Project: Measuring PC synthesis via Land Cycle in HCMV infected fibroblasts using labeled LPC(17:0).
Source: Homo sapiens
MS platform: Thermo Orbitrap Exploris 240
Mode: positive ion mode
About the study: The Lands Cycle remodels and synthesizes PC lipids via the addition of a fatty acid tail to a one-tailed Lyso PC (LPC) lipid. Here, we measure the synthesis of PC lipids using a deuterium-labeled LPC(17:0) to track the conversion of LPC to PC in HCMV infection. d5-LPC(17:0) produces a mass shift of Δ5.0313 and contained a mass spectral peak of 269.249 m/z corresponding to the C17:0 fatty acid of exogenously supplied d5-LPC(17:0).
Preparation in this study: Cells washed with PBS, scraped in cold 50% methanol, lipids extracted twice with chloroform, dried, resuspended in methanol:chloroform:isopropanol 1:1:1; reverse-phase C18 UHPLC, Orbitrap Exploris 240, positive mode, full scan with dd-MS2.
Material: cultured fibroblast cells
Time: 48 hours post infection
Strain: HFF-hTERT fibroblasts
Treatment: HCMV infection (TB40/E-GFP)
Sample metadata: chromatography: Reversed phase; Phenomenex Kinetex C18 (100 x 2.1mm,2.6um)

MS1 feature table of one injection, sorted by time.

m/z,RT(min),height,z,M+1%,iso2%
589.312,1.72,1.1e5,-,-,-
216.923,1.72,1.1e5,-,-,-
213.110,1.72,9.5e4,-,-,-
283.115,1.72,9.2e4,-,-,-
273.167,1.73,9.2e5,-,-,-
612.170,1.73,8.4e5,1,42,-
331.209,1.73,6.3e5,1,19,-
656.197,1.73,5.9e5,1,38,-
319.033,1.73,5.6e5,-,-,-
393.285,1.73,5.2e5,1,20,-
661.153,1.73,4.7e5,1,45,-
233.078,1.73,4.5e5,1,12,-
305.017,1.73,4.4e5,-,-,-
617.126,1.73,4.0e5,-,-,-
241.105,1.73,3.7e5,-,-,-
309.227,1.73,2.7e5,-,-,-
356.280,1.73,2.5e5,-,-,-
262.971,1.73,2.4e5,-,-,-
387.057,1.73,2.2e5,-,-,-
318.942,1.73,2.0e5,-,-,-
364.984,1.73,1.9e5,-,-,-
257.136,1.73,1.9e5,-,-,-
243.120,1.73,1.7e5,-,-,-
229.141,1.73,1.6e5,-,-,-
379.000,1.73,1.5e5,-,-,-
285.131,1.73,1.4e5,-,-,-
357.188,1.73,1.4e5,-,-,-
373.041,1.73,1.3e5,-,-,-
595.145,1.73,1.2e5,-,-,-
379.269,1.73,1.1e5,-,-,-
365.290,1.73,9.6e4,-,-,-
396.920,1.73,9.3e4,-,-,-
299.147,1.73,9.0e4,-,-,-
233.032,1.73,8.8e4,-,-,-
662.373,1.73,8.5e4,-,-,-
209.078,1.73,8.3e4,-,-,-
389.251,1.74,3.9e5,1,23,-
281.048,1.74,3.1e5,-,-,-
350.969,1.74,1.9e5,-,-,-
483.272,1.74,8.8e4,-,-,-
267.121,1.74,8.2e4,-,-,-
315.178,1.75,1.3e5,-,-,-
336.953,1.76,1.6e5,-,-,-
201.024,1.76,1.4e5,-,-,-
304.927,1.76,1.2e5,-,-,-
479.270,1.76,8.9e4,-,-,-
217.019,1.77,5.5e5,-,-,-
266.173,1.77,5.4e5,-,-,-
332.958,1.77,3.2e5,-,-,-
596.200,1.77,2.1e5,-,-,-
203.004,1.77,2.1e5,-,-,-
639.171,1.77,1.2e5,-,-,-
432.098,1.77,1.1e5,-,-,-
213.024,1.78,3.4e5,-,-,-
295.064,1.78,3.0e5,-,-,-
225.110,1.78,2.4e5,-,-,-
353.117,1.78,1.6e5,-,-,-
493.065,1.78,1.1e5,-,-,-
211.094,1.78,1.1e5,-,-,-
453.176,1.78,1.1e5,-,-,-
428.322,1.78,9.4e4,-,-,-
223.094,1.78,9.2e4,-,-,-
513.119,1.78,8.3e4,-,-,-
242.108,1.78,8.3e4,-,-,-
231.035,1.79,1.1e6,-,-,-
379.305,1.79,4.4e5,-,-,-
384.296,1.79,3.8e5,-,-,-
367.269,1.79,3.4e5,-,-,-
705.180,1.79,1.5e5,-,-,-
451.327,1.79,1.2e5,-,-,-
209.115,1.79,1.2e5,-,-,-
410.935,1.79,1.1e5,-,-,-
255.120,1.79,1.1e5,-,-,-
479.050,1.79,9.6e4,-,-,-
447.293,1.80,8.4e5,1,28,-
226.180,1.80,3.2e5,-,-,-
479.321,1.80,1.2e5,-,-,-
227.040,1.80,1.2e5,-,-,-
747.407,1.80,9.0e4,-,-,-
286.958,1.80,8.7e4,-,-,-
252.157,1.80,8.2e4,-,-,-
333.049,1.81,3.3e5,-,-,-
239.125,1.81,1.2e5,-,-,-
284.961,1.81,1.0e5,-,-,-
485.009,1.81,9.8e4,-,-,-
597.204,1.81,9.6e4,-,-,-
675.349,1.81,9.5e4,-,-,-
465.342,1.82,4.3e5,-,-,-
361.080,1.82,1.5e5,-,-,-
440.321,1.82,9.6e4,-,-,-
259.115,1.82,9.1e4,-,-,-
217.107,1.83,1.6e5,-,-,-
426.314,1.83,1.6e5,-,-,-
251.125,1.83,1.0e5,-,-,-
215.040,1.83,9.2e4,-,-,-
245.051,1.84,4.8e5,-,-,-
261.110,1.84,4.2e5,-,-,-
309.080,1.84,1.8e5,-,-,-
534.197,1.84,1.2e5,-,-,-
573.101,1.84,1.1e5,-,-,-
219.016,1.84,8.3e4,-,-,-
848.239,1.86,6.2e5,-,-,-
237.076,1.86,2.5e5,-,-,-
307.248,1.86,1.6e5,-,-,-
466.345,1.86,1.2e5,-,-,-
381.167,1.86,8.4e4,-,-,-
227.125,1.87,1.8e5,-,-,-
223.130,1.87,1.7e5,-,-,-
733.427,1.87,1.4e5,-,-,-
515.800,1.87,1.4e5,-,-,-
267.176,1.87,1.2e5,-,-,-
411.238,1.87,1.0e5,-,-,-
423.214,1.87,9.8e4,-,-,-
850.246,1.87,8.6e4,-,-,-
482.369,1.88,3.5e5,-,-,-
475.150,1.88,2.4e5,-,-,-
853.195,1.88,1.9e5,-,-,-
271.079,1.88,8.6e4,-,-,-
349.123,1.89,3.4e5,-,-,-
441.225,1.89,2.4e5,-,-,-
700.224,1.89,2.0e5,-,-,-
540.410,1.89,1.5e5,-,-,-
243.076,1.89,1.5e5,-,-,-
346.974,1.90,2.6e5,-,-,-
661.370,1.90,1.6e5,-,-,-
347.064,1.91,5.4e5,-,-,-
468.389,1.91,2.2e5,-,-,-
425.311,1.92,7.1e5,-,-,-
467.074,1.92,4.7e5,-,-,-
496.348,1.92,1.8e5,-,-,-
429.248,1.92,1.8e5,-,-,-
305.159,1.92,1.8e5,-,-,-
505.335,1.93,7.1e5,-,-,-
515.299,1.93,2.8e5,-,-,-
578.137,1.93,2.2e5,-,-,-
892.266,1.93,1.9e5,-,-,-
809.169,1.93,1.6e5,-,-,-
558.819,1.93,1.4e5,-,-,-
411.026,1.93,1.0e5,-,-,-
804.213,1.94,7.6e5,-,-,-
760.188,1.94,2.8e5,-,-,-
247.107,1.94,1.8e5,-,-,-
777.487,1.94,1.7e5,-,-,-
415.088,1.94,1.3e5,-,-,-
368.272,1.94,9.8e4,-,-,-
426.315,1.95,2.0e5,-,-,-
293.092,1.96,4.1e5,-,-,-
537.400,1.96,2.7e5,-,-,-
555.429,1.96,1.8e5,-,-,-
466.345,1.96,1.4e5,-,-,-
474.176,1.97,6.1e5,-,-,-
805.217,1.97,3.6e5,1,41,-
602.447,1.97,3.3e5,-,-,-
568.405,1.97,3.2e5,-,-,-
849.243,1.97,3.1e5,-,-,-
516.223,1.97,3.0e5,-,-,-
435.235,1.97,2.5e5,-,-,-
409.187,1.97,2.4e5,-,-,-
590.317,1.97,1.7e5,-,-,-
483.353,1.98,6.3e5,1,37,-
996.255,1.98,5.7e5,-,-,-
755.252,1.98,5.4e5,1,44,-
451.363,1.98,4.8e5,1,31,-
1040.282,1.98,4.3e5,1,59,-
309.131,1.98,2.7e5,-,-,-
274.274,1.98,2.6e5,-,-,-
558.317,1.98,2.2e5,-,-,-
563.377,1.98,2.2e5,-,-,-
444.343,1.98,2.0e5,-,-,-
407.301,1.98,1.2e5,-,-,-
541.451,1.98,1.1e5,-,-,-
262.074,1.99,3.9e5,-,-,-
761.191,1.99,1.9e5,-,-,-
540.410,1.99,1.5e5,-,-,-
483.370,1.99,1.1e5,-,-,-
237.185,1.99,1.1e5,-,-,-
311.185,1.99,1.1e5,-,-,-
393.015,1.99,1.0e5,-,-,-
328.145,2.00,6.3e5,-,-,-
259.169,2.00,2.7e5,-,-,-
536.165,2.00,2.2e5,-,-,-
522.289,2.00,1.8e5,-,-,-
489.225,2.00,1.8e5,-,-,-
223.064,2.00,1.5e5,-,-,-
436.270,2.00,1.2e5,-,-,-
548.611,2.00,1.2e5,-,-,-
568.145,2.01,2.9e5,-,-,-
1042.287,2.01,1.3e5,-,-,-
498.364,2.01,1.3e5,-,-,-
523.420,2.03,3.7e5,-,-,-
418.244,2.03,2.9e5,-,-,-
277.179,2.03,1.4e5,-,-,-
623.437,2.03,1.3e5,-,-,-
361.080,2.03,1.2e5,-,-,-
997.259,2.04,3.2e5,1,41,-
544.405,2.04,2.2e5,-,-,-
594.345,2.04,1.5e5,-,-,-
206.131,2.04,1.4e5,-,-,-
486.363,2.04,1.2e5,-,-,-
403.103,2.04,1.1e5,-,-,-
286.137,2.05,1.5e5,-,-,-
556.405,2.05,1.3e5,-,-,-
221.117,2.05,1.2e5,-,-,-
345.204,2.05,9.2e4,-,-,-
440.281,2.06,1.1e6,-,-,-
540.447,2.06,3.4e5,-,-,-
496.348,2.06,1.8e5,-,-,-
700.224,2.06,1.1e5,-,-,-
529.296,2.06,1.0e5,-,-,-
488.247,2.08,1.0e5,-,-,-
323.185,2.09,5.2e5,1,18,-
444.240,2.09,3.9e5,-,-,-
268.126,2.09,3.3e5,-,-,-
435.214,2.09,1.7e5,-,-,-
952.230,2.10,1.2e5,-,-,-
285.133,2.11,7.6e5,-,-,-
847.351,2.11,1.2e5,-,-,-
262.971,2.11,9.5e4,-,-,-
397.259,2.12,7.2e5,1,25,-
489.243,2.12,1.8e5,-,-,-
484.288,2.12,1.5e5,-,-,-
407.300,2.12,9.5e4,-,-,-
414.285,2.13,1.1e6,1,28,-
554.426,2.13,5.1e5,-,-,-
439.285,2.13,3.5e5,-,-,-
496.384,2.13,1.6e5,-,-,-
711.226,2.13,1.5e5,-,-,-
355.070,2.13,1.3e5,-,-,-
733.426,2.13,1.1e5,-,-,-
574.264,2.13,1.0e5,-,-,-
660.489,2.14,3.9e5,1,40,-
498.379,2.14,3.2e5,-,-,-
612.468,2.14,2.0e5,-,-,-
626.447,2.14,1.4e5,-,-,-
219.174,2.14,9.0e4,-,-,-
486.212,2.16,8.8e5,-,-,-
399.178,2.16,2.4e5,-,-,-
329.005,2.16,2.2e5,-,-,-
405.127,2.16,1.9e5,-,-,-
291.217,2.16,1.3e5,-,-,-
409.080,2.17,8.5e5,-,-,-
541.394,2.17,6.3e5,-,-,-
640.463,2.17,3.7e5,-,-,-
327.008,2.17,2.1e5,-,-,-
833.241,2.17,1.7e5,-,-,-
423.214,2.17,1.6e5,-,-,-
792.193,2.17,1.4e5,-,-,-
424.051,2.17,1.3e5,-,-,-
699.255,2.18,1.5e5,-,-,-
837.191,2.19,2.0e5,-,-,-
376.212,2.19,1.2e5,-,-,-
423.048,2.20,6.7e5,-,-,-
341.066,2.20,5.8e5,-,-,-
627.487,2.20,2.1e5,-,-,-
596.481,2.20,1.4e5,-,-,-
487.215,2.21,2.6e5,-,-,-
659.116,2.21,1.5e5,-,-,-
393.285,2.21,1.3e5,-,-,-
618.469,2.22,4.9e5,-,-,-
609.457,2.22,3.1e5,-,-,-
465.032,2.22,2.7e5,-,-,-
226.180,2.22,1.2e5,-,-,-
626.483,2.23,5.9e5,-,-,-
551.328,2.23,2.0e5,-,-,-
726.500,2.23,1.8e5,-,-,-
684.526,2.23,1.8e5,-,-,-
698.504,2.23,1.7e5,-,-,-
688.172,2.23,1.5e5,-,-,-
274.274,2.23,1.4e5,-,-,-
388.100,2.24,1.7e5,-,-,-
1071.253,2.24,1.7e5,-,-,-
701.101,2.24,1.1e5,-,-,-
645.148,2.26,7.7e5,-,-,-
304.300,2.26,4.7e5,-,-,-
542.398,2.26,2.5e5,-,-,-
623.436,2.26,2.0e5,-,-,-
582.421,2.26,1.9e5,-,-,-
687.169,2.28,3.6e5,-,-,-
493.147,2.28,2.6e5,-,-,-
207.065,2.28,2.2e5,-,-,-
536.166,2.29,1.7e5,-,-,-
418.258,2.29,1.5e5,-,-,-
768.972,2.29,1.4e5,-,-,-
249.182,2.31,1.1e6,1,18,-
208.206,2.31,2.2e5,-,-,-
722.280,2.32,5.4e5,-,-,-
774.989,2.32,2.4e5,-,-,-
659.116,2.32,1.8e5,-,-,-
772.991,2.33,2.9e5,-,-,-
715.033,2.34,4.0e5,-,-,-
717.031,2.34,2.7e5,-,-,-
1189.300,2.34,2.6e5,-,-,-
650.223,2.34,2.6e5,-,-,-
618.348,2.34,2.2e5,-,-,-
986.209,2.35,7.8e5,-,-,-
488.191,2.35,6.4e5,-,-,-
252.123,2.35,2.2e5,-,-,-
682.213,2.36,9.3e5,1,36,-
874.255,2.36,6.6e5,-,-,-
623.166,2.36,6.0e5,-,-,-
712.521,2.37,4.2e5,-,-,-
978.245,2.37,3.8e5,-,-,-
324.274,2.37,3.7e5,-,-,-
709.016,2.37,2.7e5,-,-,-
264.085,2.38,2.7e5,-,-,-
903.268,2.39,1.1e6,-,-,-
367.238,2.39,5.4e5,-,-,-
760.222,2.39,5.1e5,-,-,-
676.511,2.39,4.5e5,-,-,-
612.504,2.39,4.3e5,-,-,-
684.094,2.39,3.3e5,-,-,-
207.065,2.39,2.9e5,-,-,-
718.532,2.39,2.9e5,-,-,-
1237.210,2.40,7.4e5,-,-,-
637.211,2.40,4.3e5,-,-,-
599.436,2.40,2.9e5,-,-,-
428.142,2.40,2.2e5,-,-,-
441.284,2.41,5.6e5,-,-,-
1291.160,2.41,3.7e5,-,-,-
541.394,2.41,3.2e5,-,-,-
904.271,2.42,7.2e5,-,-,-
1191.216,2.42,6.3e5,-,-,-
662.089,2.42,6.0e5,-,-,-
660.074,2.42,5.2e5,-,-,-
719.044,2.42,5.0e5,-,-,-
1260.219,2.43,4.5e5,-,-,-
617.092,2.44,3.4e5,-,-,-
208.206,2.45,4.3e5,-,-,-
995.367,2.45,3.7e5,-,-,-
659.071,2.46,9.7e5,-,-,-
471.165,2.46,8.2e5,-,-,-
1221.275,2.46,5.5e5,-,-,-
308.251,2.47,9.1e5,-,-,-
681.514,2.47,4.7e5,-,-,-
698.541,2.48,9.8e5,1,32,-
636.207,2.48,9.0e5,-,-,-
427.139,2.48,8.0e5,-,-,-
1214.313,2.48,6.6e5,1,75,-
676.238,2.48,5.2e5,-,-,-
608.176,2.48,4.3e5,-,-,-
409.079,2.48,3.5e5,-,-,-
1285.141,2.49,4.5e5,-,-,-
1243.230,2.49,4.3e5,-,-,-
1232.324,2.49,4.0e5,-,-,-
1295.172,2.49,3.8e5,1,77,-
651.057,2.49,3.3e5,-,-,-
598.171,2.50,1.0e6,-,-,-
1192.219,2.50,6.1e5,-,-,-
439.285,2.50,3.8e5,-,-,-
1294.162,2.50,2.5e5,-,-,-
444.165,2.51,1.1e6,-,-,-
550.170,2.51,7.3e5,-,-,-
329.230,2.51,6.9e5,-,-,-
1179.253,2.51,6.2e5,-,-,-
667.534,2.51,4.3e5,-,-,-
1174.297,2.51,4.1e5,-,-,-
650.222,2.51,2.7e5,-,-,-
1305.203,2.51,2.4e5,-,-,-
618.469,2.56,3.3e5,-,-,-
616.093,2.57,9.8e5,-,-,-
273.091,2.57,9.3e5,-,-,-
371.101,2.57,3.2e5,-,-,-
680.260,2.58,6.5e5,-,-,-
1238.215,2.58,4.3e5,-,-,-
265.180,2.58,3.0e5,-,-,-
489.154,2.58,2.9e5,-,-,-
436.269,2.58,2.8e5,-,-,-
683.216,2.58,2.7e5,-,-,-
365.290,2.59,9.7e5,-,-,-
210.193,2.59,7.3e5,-,-,-
533.144,2.59,5.1e5,-,-,-
208.206,2.59,4.3e5,-,-,-
875.258,2.59,3.9e5,-,-,-
709.016,2.59,3.6e5,-,-,-
501.383,2.59,3.4e5,-,-,-
441.225,2.59,3.3e5,-,-,-
506.181,2.59,2.7e5,-,-,-
445.169,2.59,2.7e5,-,-,-
684.094,2.62,4.6e5,-,-,-
323.185,2.64,1.6e5,-,-,-
1261.222,2.65,2.3e5,-,-,-
624.236,2.66,2.2e5,-,-,-
1189.301,2.67,2.4e5,-,-,-
530.238,2.67,1.3e5,-,-,-
265.180,2.68,2.5e5,-,-,-
787.033,2.68,2.0e5,-,-,-
641.195,2.68,1.6e5,-,-,-
784.578,2.69,2.0e5,-,-,-
729.073,2.70,5.5e5,-,-,-
1345.104,2.70,2.0e5,-,-,-
721.042,2.70,1.9e5,-,-,-
383.320,2.71,3.8e5,-,-,-
797.061,2.71,2.5e5,-,-,-
208.206,2.71,1.4e5,-,-,-
621.173,2.72,7.7e5,-,-,-
684.562,2.72,3.5e5,-,-,-
1067.301,2.72,2.4e5,-,-,-
813.203,2.72,2.2e5,-,-,-
761.220,2.72,2.0e5,-,-,-
501.383,2.72,1.6e5,-,-,-
